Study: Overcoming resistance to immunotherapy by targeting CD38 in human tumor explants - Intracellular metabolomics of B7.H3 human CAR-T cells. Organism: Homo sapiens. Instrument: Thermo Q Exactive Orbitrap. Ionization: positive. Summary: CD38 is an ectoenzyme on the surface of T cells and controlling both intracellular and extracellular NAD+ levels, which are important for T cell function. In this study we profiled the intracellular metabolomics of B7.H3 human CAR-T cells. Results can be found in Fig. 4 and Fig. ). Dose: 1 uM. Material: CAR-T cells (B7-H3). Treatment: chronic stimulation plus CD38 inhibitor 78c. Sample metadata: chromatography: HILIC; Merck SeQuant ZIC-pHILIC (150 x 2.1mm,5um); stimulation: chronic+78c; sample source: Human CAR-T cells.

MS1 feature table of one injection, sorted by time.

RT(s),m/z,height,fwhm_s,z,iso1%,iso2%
393,107.061,7.1e5,23,-,-,-
393,192.051,6.8e5,7,-,-,-
393,90.092,6.8e5,14,-,-,-
393,328.114,6.0e5,15,-,-,-
393,274.104,5.8e5,9,-,-,-
393,338.099,5.6e5,14,-,-,-
393,319.052,5.2e5,9,-,-,-
393,361.124,4.6e5,14,-,-,-
393,174.076,4.2e5,10,-,-,-
393,357.141,3.7e5,20,-,-,-
393,230.103,3.7e5,19,-,-,-
393,144.066,3.6e5,16,-,-,-
393,309.119,2.9e5,20,-,-,-
393,140.034,2.8e5,24,-,-,-
393,113.108,2.7e5,15,-,-,-
393,310.103,2.5e5,14,-,-,-
393,279.059,2.4e5,9,-,-,-
394,199.072,2.0e6,9,-,-,-
394,220.082,1.8e6,7,-,-,-
394,112.051,1.4e6,17,-,-,-
394,170.093,1.3e6,9,-,-,-
394,298.053,9.6e5,7,-,-,-
394,113.035,9.1e5,7,-,-,-
394,244.093,9.1e5,21,-,-,-
394,155.045,7.9e5,9,-,-,-
394,211.072,6.7e5,10,-,-,-
394,312.120,6.2e5,10,-,-,-
394,206.066,5.4e5,12,-,-,-
394,227.067,5.3e5,65,-,-,-
394,387.104,5.2e5,9,-,-,-
394,170.118,5.1e5,34,-,-,-
394,350.099,4.9e5,7,-,-,-
394,216.134,4.2e5,14,-,-,-
394,341.098,3.8e5,17,-,-,-
394,297.070,3.8e5,16,-,-,-
394,190.071,3.6e5,35,-,-,-
394,137.035,3.6e5,7,-,-,-
394,357.093,3.2e5,9,-,-,-
394,174.096,2.6e5,15,-,-,-
394,258.074,2.6e5,9,-,-,-
394,385.088,2.5e5,5,-,-,-
394,333.093,2.5e5,10,-,-,-
394,226.083,2.5e5,9,-,-,-
394,355.125,2.4e5,41,-,-,-
394,320.088,2.4e5,30,-,-,-
394,378.115,2.4e5,13,-,-,-
394,339.082,2.3e5,26,-,-,-
394,264.080,2.3e5,49,-,-,-
395,221.113,2.1e6,13,-,-,-
395,137.082,1.8e6,6,-,-,-
395,136.087,1.6e6,28,-,-,-
395,122.071,1.6e6,5,-,-,-
395,162.076,1.5e6,13,-,-,-
395,110.071,1.3e6,5,-,-,-
395,154.098,1.2e6,5,-,-,-
395,163.098,1.1e6,5,-,-,-
395,123.055,9.2e5,16,-,-,-
395,151.098,8.9e5,6,-,-,-
395,104.107,8.8e5,31,-,-,-
395,125.082,8.3e5,7,-,-,-
395,179.093,8.1e5,5,-,-,-
395,274.080,7.9e5,12,-,-,-
395,123.067,7.4e5,8,-,-,-
395,138.066,7.0e5,5,-,-,-
395,149.082,6.8e5,9,-,-,-
395,139.087,5.8e5,8,-,-,-
395,150.103,5.7e5,9,-,-,-
395,263.124,5.5e5,17,-,-,-
395,164.082,5.3e5,42,-,-,-
395,175.098,5.0e5,14,-,-,-
395,148.087,4.8e5,27,-,-,-
395,266.114,4.1e5,95,-,-,-
395,165.077,3.8e5,16,-,-,-
395,271.092,3.6e5,33,-,-,-
395,193.009,3.4e5,7,-,-,-
395,241.082,3.3e5,21,-,-,-
395,150.066,3.2e5,17,-,-,-
395,359.109,3.2e5,13,-,-,-
395,216.050,2.7e5,8,-,-,-
395,143.045,2.5e5,5,-,-,-
395,244.119,2.3e5,35,-,-,-
397,225.135,1.8e6,13,1,11,-
397,189.087,1.3e6,20,-,-,-
397,317.098,9.5e5,14,-,-,-
397,217.082,7.9e5,16,-,-,-
397,354.103,7.5e5,19,-,-,-
397,224.077,6.0e5,10,-,-,-
397,239.066,5.9e5,21,-,-,-
397,88.039,5.4e5,10,-,-,-
397,297.108,5.0e5,19,-,-,-
397,261.121,4.6e5,43,-,-,-
397,160.061,4.3e5,20,-,-,-
397,356.109,4.1e5,27,-,-,-
397,422.168,3.7e5,22,-,-,-
397,362.146,3.6e5,15,-,-,-
397,339.107,3.6e5,9,-,-,-
397,213.033,3.2e5,8,-,-,-
397,401.072,3.0e5,9,-,-,-
397,236.103,2.7e5,29,-,-,-
397,145.061,2.7e5,24,-,-,-
397,242.066,2.7e5,17,-,-,-
397,258.061,2.6e5,27,-,-,-
397,270.059,2.6e5,8,-,-,-
397,170.045,2.5e5,33,-,-,-
397,248.103,2.4e5,125,-,-,-
398,278.075,2.0e6,12,-,-,-
398,126.055,5.2e5,23,-,-,-
398,113.024,5.0e5,14,-,-,-
398,262.092,4.8e5,55,-,-,-
398,256.079,4.3e5,16,-,-,-
398,158.045,3.6e5,29,-,-,-
398,72.045,3.3e5,27,-,-,-
398,108.068,3.0e5,26,-,-,-
398,216.098,3.0e5,19,-,-,-
398,240.098,2.9e5,44,-,-,-
398,212.084,2.8e5,37,-,-,-
399,316.114,3.8e5,34,-,-,-
400,149.071,1.6e6,19,-,-,-
400,142.050,6.8e5,22,-,-,-
400,74.060,6.0e5,33,-,-,-
400,204.135,5.3e5,15,-,-,-
400,194.093,4.9e5,27,-,-,-
400,300.057,4.5e5,13,-,-,-
400,151.087,4.3e5,19,-,-,-
400,194.066,4.1e5,14,-,-,-
400,197.093,3.0e5,51,-,-,-
401,154.050,2.2e6,12,-,-,-
401,121.076,1.6e6,16,-,-,-
401,391.088,1.4e6,10,1,17,-
401,467.181,1.2e6,12,-,-,-
401,257.091,5.8e5,15,-,-,-
401,261.108,5.5e5,20,-,-,-
401,248.077,5.5e5,35,-,-,-
401,112.112,5.1e5,134,-,-,-
401,296.098,4.7e5,14,-,-,-
401,296.088,3.1e5,16,-,-,-
401,197.056,2.8e5,22,-,-,-
401,231.124,2.7e5,63,-,-,-
401,360.141,2.5e5,29,-,-,-
402,206.090,5.9e5,16,-,-,-
402,256.082,4.5e5,20,-,-,-
402,368.109,2.4e5,31,-,-,-
404,298.104,3.7e5,23,-,-,-
404,177.087,3.7e5,23,-,-,-
405,111.055,1.0e6,41,-,-,-
405,134.081,4.4e5,24,-,-,-
405,255.109,3.8e5,22,-,-,-
405,269.113,2.8e5,33,-,-,-
406,98.071,2.4e6,5,-,-,-
406,101.071,1.8e6,5,-,-,-
406,171.077,1.8e6,30,-,-,-
406,140.082,1.7e6,5,-,-,-
406,137.082,1.5e6,5,-,-,-
406,97.076,1.4e6,5,-,-,-
406,145.072,1.1e6,14,-,-,-
406,295.115,9.5e5,16,-,-,-
406,127.087,8.4e5,55,-,-,-
406,151.098,7.5e5,10,-,-,-
406,201.051,6.8e5,15,-,-,-
406,193.109,6.0e5,18,-,-,-
406,102.066,5.9e5,6,-,-,-
406,117.066,5.8e5,5,-,-,-
406,155.093,5.7e5,11,-,-,-
406,128.082,5.5e5,16,-,-,-
406,129.066,5.2e5,22,-,-,-
406,131.082,4.9e5,27,-,-,-
406,152.057,4.8e5,15,-,-,-
406,121.040,4.8e5,10,-,-,-
406,145.097,4.3e5,7,-,-,-
406,178.098,4.0e5,27,-,-,-
406,303.119,2.5e5,35,-,-,-
406,285.120,2.5e5,15,-,-,-
406,204.124,2.4e5,15,-,-,-
408,228.098,1.2e6,20,-,-,-
409,205.105,2.3e6,14,-,-,-
409,146.045,8.7e5,15,-,-,-
409,270.109,2.5e5,59,-,-,-
409,257.113,2.4e5,24,-,-,-
411,133.072,8.7e5,14,-,-,-
411,200.053,5.5e5,9,-,-,-
411,196.061,5.4e5,37,-,-,-
411,169.097,3.2e5,31,-,-,-
411,105.074,2.6e5,48,-,-,-
412,148.097,6.8e5,16,-,-,-
412,375.103,4.5e5,19,-,-,-
412,233.066,4.2e5,14,-,-,-
412,284.134,4.1e5,12,-,-,-
412,250.119,2.9e5,70,-,-,-
413,188.056,7.4e5,14,-,-,-
413,203.139,5.7e5,14,-,-,-
413,186.124,4.1e5,18,-,-,-
413,180.077,3.0e5,42,-,-,-
413,310.067,2.4e5,18,-,-,-
413,202.083,2.3e5,12,-,-,-
414,404.131,2.7e5,30,-,-,-
414,217.104,2.4e5,12,-,-,-
415,328.078,4.3e5,14,-,-,-
415,369.093,2.9e5,20,-,-,-
416,353.119,1.3e6,26,1,14,-
416,238.083,5.0e5,26,-,-,-
416,130.087,3.9e5,21,-,-,-
416,194.103,3.3e5,26,-,-,-
416,261.145,2.6e5,22,-,-,-
418,171.040,7.7e5,12,-,-,-
418,129.103,3.9e5,17,-,-,-
419,195.038,1.5e6,16,-,-,-
419,386.120,7.2e5,40,-,-,-
419,109.101,5.2e5,272,-,-,-
419,342.130,2.9e5,45,-,-,-
419,102.092,2.5e5,18,-,-,-
420,125.035,4.4e5,15,-,-,-
420,276.119,3.9e5,15,-,-,-
420,211.012,2.3e5,13,-,-,-
421,290.135,4.6e5,10,-,-,-
421,179.043,3.9e5,13,-,-,-
422,296.149,1.2e6,9,-,-,-
422,183.124,4.2e5,20,-,-,-
422,190.083,3.3e5,15,-,-,-
422,362.232,3.1e5,13,-,-,-
422,260.124,2.8e5,24,-,-,-
422,307.114,2.6e5,22,-,-,-
423,113.071,2.1e6,20,-,-,-
423,124.096,3.6e5,12,-,-,-
425,76.088,3.7e5,12,-,-,-
425,282.084,3.0e5,13,-,-,-
426,123.097,1.8e6,13,-,-,-
427,165.127,3.6e5,14,-,-,-
427,294.082,3.3e5,17,-,-,-
427,252.096,3.2e5,16,-,-,-
427,161.092,3.0e5,43,-,-,-
427,255.098,2.5e5,28,-,-,-
428,144.982,2.4e6,116,-,-,-
428,194.085,2.1e6,20,-,-,-
428,297.120,2.0e6,15,1,13,20
428,168.069,1.7e6,59,-,-,-
428,187.072,1.4e6,10,-,-,-
428,249.108,1.4e6,45,-,-,-
428,186.160,1.3e6,77,-,-,-
428,187.108,1.2e6,34,-,-,-
428,243.061,1.2e6,12,-,-,-
428,152.048,1.0e6,165,-,-,-
428,233.113,1.0e6,17,-,-,-
428,225.087,1.0e6,16,-,-,-
428,203.067,1.0e6,12,-,-,-
428,205.082,7.4e5,12,-,-,-
428,168.139,7.1e5,172,-,-,-
428,224.040,6.0e5,13,-,-,-
428,300.159,5.9e5,9,-,-,-
428,191.103,5.4e5,10,-,-,-
428,248.151,5.2e5,34,-,-,-
428,209.092,5.2e5,22,-,-,-
428,214.099,4.9e5,19,-,-,-
428,187.144,4.7e5,51,-,-,-
428,183.040,4.6e5,15,-,-,-
428,146.154,4.5e5,60,-,-,-
428,188.103,4.4e5,13,-,-,-
428,182.056,3.9e5,8,-,-,-
428,278.087,3.8e5,19,-,-,-
428,212.085,3.8e5,17,-,-,-
428,212.087,3.6e5,9,-,-,-
428,201.040,3.6e5,15,-,-,-
428,236.116,3.3e5,13,-,-,-
428,341.038,3.2e5,9,-,-,-
428,285.072,3.2e5,15,-,-,-
428,258.148,2.9e5,8,-,-,-
428,207.063,2.8e5,10,-,-,-
428,215.094,2.8e5,21,-,-,-
428,157.134,2.7e5,26,-,-,-
428,156.139,2.5e5,110,-,-,-
428,238.092,2.4e5,26,-,-,-
429,325.064,2.2e6,12,1,14,-
429,260.113,1.7e6,12,-,-,-
429,177.066,1.2e6,14,-,-,-
429,155.107,4.6e5,73,-,-,-
429,198.043,4.3e5,13,-,-,-
429,347.046,2.9e5,12,-,-,-
429,220.129,2.6e5,9,-,-,-
429,166.050,2.4e5,41,-,-,-
430,84.045,2.1e6,16,-,-,-
430,183.077,1.8e6,22,-,-,-
430,244.094,1.0e6,14,-,-,-
430,90.055,9.1e5,21,-,-,-
430,85.029,8.7e5,15,-,-,-
430,358.198,5.2e5,14,-,-,-
430,121.063,4.3e5,14,-,-,-
432,153.066,2.1e6,14,-,-,-
432,103.039,1.8e6,15,-,-,-
432,158.093,1.2e6,24,-,-,-
432,128.034,6.1e5,13,-,-,-
432,235.069,4.5e5,14,-,-,-
432,285.120,3.1e5,13,-,-,-
432,419.082,2.3e5,20,-,-,-
433,120.061,6.4e5,16,-,-,-
433,120.062,4.8e5,7,-,-,-
433,120.072,2.9e5,14,-,-,-
434,133.061,5.6e5,13,-,-,-
435,124.087,1.8e6,16,-,-,-
435,181.061,4.7e5,30,-,-,-
435,176.082,2.5e5,30,-,-,-
436,121.088,1.5e6,5,-,-,-
436,156.102,4.9e5,17,-,-,-
436,230.085,2.9e5,10,-,-,-
437,122.072,6.5e5,19,-,-,-
440,116.066,1.2e6,6,-,-,-
441,381.137,5.2e5,26,-,-,-
442,122.080,2.3e6,13,-,-,-
442,121.088,2.2e6,12,-,-,-
442,122.089,2.1e6,13,-,-,-
442,122.088,1.4e6,15,-,-,-
442,122.091,9.5e5,17,-,-,-
442,122.048,9.0e5,13,-,-,-
442,122.100,6.2e5,6,-,-,-
442,122.122,6.2e5,9,-,-,-
442,122.077,5.5e5,10,-,-,-
442,122.093,4.3e5,9,-,-,-
442,74.072,3.5e5,14,-,-,-
442,327.158,3.4e5,12,-,-,-
442,382.135,3.3e5,36,-,-,-
442,283.093,2.4e5,16,-,-,-
443,163.111,9.4e5,14,-,-,-
443,257.149,3.3e5,21,-,-,-
444,378.154,1.2e6,10,-,-,-
444,122.120,9.4e5,12,-,-,-
444,372.140,6.7e5,10,-,-,-
444,117.068,6.6e5,15,-,-,-
444,123.091,4.4e5,14,-,-,-
444,324.093,3.5e5,12,-,-,-
444,289.146,2.7e5,13,-,-,-
445,211.072,1.8e6,19,1,11,-
445,333.173,5.0e5,14,-,-,-
445,122.095,3.2e5,7,-,-,-
447,378.140,1.0e6,13,1,18,-
447,208.075,3.9e5,14,-,-,-
447,160.097,3.7e5,15,-,-,-
447,116.037,3.6e5,15,-,-,-
447,118.077,2.5e5,14,-,-,-
448,384.154,1.7e6,14,1,13,-
448,184.061,1.4e6,29,1,12,-
448,241.155,1.0e6,20,-,-,-
448,218.212,3.0e5,12,-,-,-
449,193.098,2.8e5,12,-,-,-
450,113.035,4.6e5,17,-,-,-
450,193.061,3.7e5,28,-,-,-
450,295.033,3.0e5,14,-,-,-
451,202.071,9.9e5,20,-,-,-
451,278.077,9.1e5,17,-,-,-
451,350.145,7.5e5,12,-,-,-
451,289.073,5.6e5,21,-,-,-
451,255.982,5.5e5,10,-,-,-
451,300.119,3.1e5,19,-,-,-
451,389.032,2.4e5,14,-,-,-
452,322.104,1.1e6,21,1,19,-
452,269.074,8.8e5,14,-,-,-
452,147.044,7.0e5,15,-,-,-
452,194.113,3.7e5,13,-,-,-
452,301.053,3.4e5,7,-,-,-
452,366.054,3.3e5,20,-,-,-
452,448.178,2.5e5,7,-,-,-
452,349.039,2.4e5,16,-,-,-
454,148.087,1.4e6,17,1,10,-
454,167.105,5.6e5,15,-,-,-
454,194.093,5.5e5,29,-,-,-
454,261.061,3.0e5,19,-,-,-
454,233.135,2.9e5,16,-,-,-
454,154.061,2.7e5,29,-,-,-
455,367.050,1.3e6,23,-,-,-
455,172.108,5.8e5,15,-,-,-
455,167.101,4.6e5,19,-,-,-
455,153.090,3.5e5,10,-,-,-
456,122.081,2.2e6,13,1,10,-
456,256.082,2.1e6,13,-,-,-
456,169.061,1.3e6,21,1,11,-
456,123.079,1.2e6,15,-,-,-
456,150.103,9.1e5,16,-,-,-
456,173.082,8.7e5,15,-,-,-
456,119.049,6.0e5,14,-,-,-
456,129.092,4.9e5,16,-,-,-
456,227.055,4.7e5,22,-,-,-
456,107.061,3.0e5,27,-,-,-
456,444.150,2.8e5,12,-,-,-
457,454.178,1.2e6,12,1,12,-
457,144.096,9.5e5,14,-,-,-
457,122.072,6.5e5,24,-,-,-
457,236.073,4.3e5,14,-,-,-
457,307.040,3.2e5,21,-,-,-
457,327.130,2.4e5,63,-,-,-
458,123.044,1.2e6,13,-,-,-
458,256.071,6.3e5,13,-,-,-
458,366.140,4.3e5,21,-,-,-
458,286.062,2.5e5,22,-,-,-
458,575.130,2.5e5,21,-,-,-
459,150.076,6.5e5,19,-,-,-
459,206.090,5.9e5,13,-,-,-
459,197.045,3.7e5,23,-,-,-
459,319.064,3.0e5,21,-,-,-
459,179.093,2.8e5,13,-,-,-
461,124.087,2.0e6,69,-,-,-
461,154.098,9.1e5,29,-,-,-
461,230.066,7.8e5,21,-,-,-
461,229.155,6.2e5,15,-,-,-
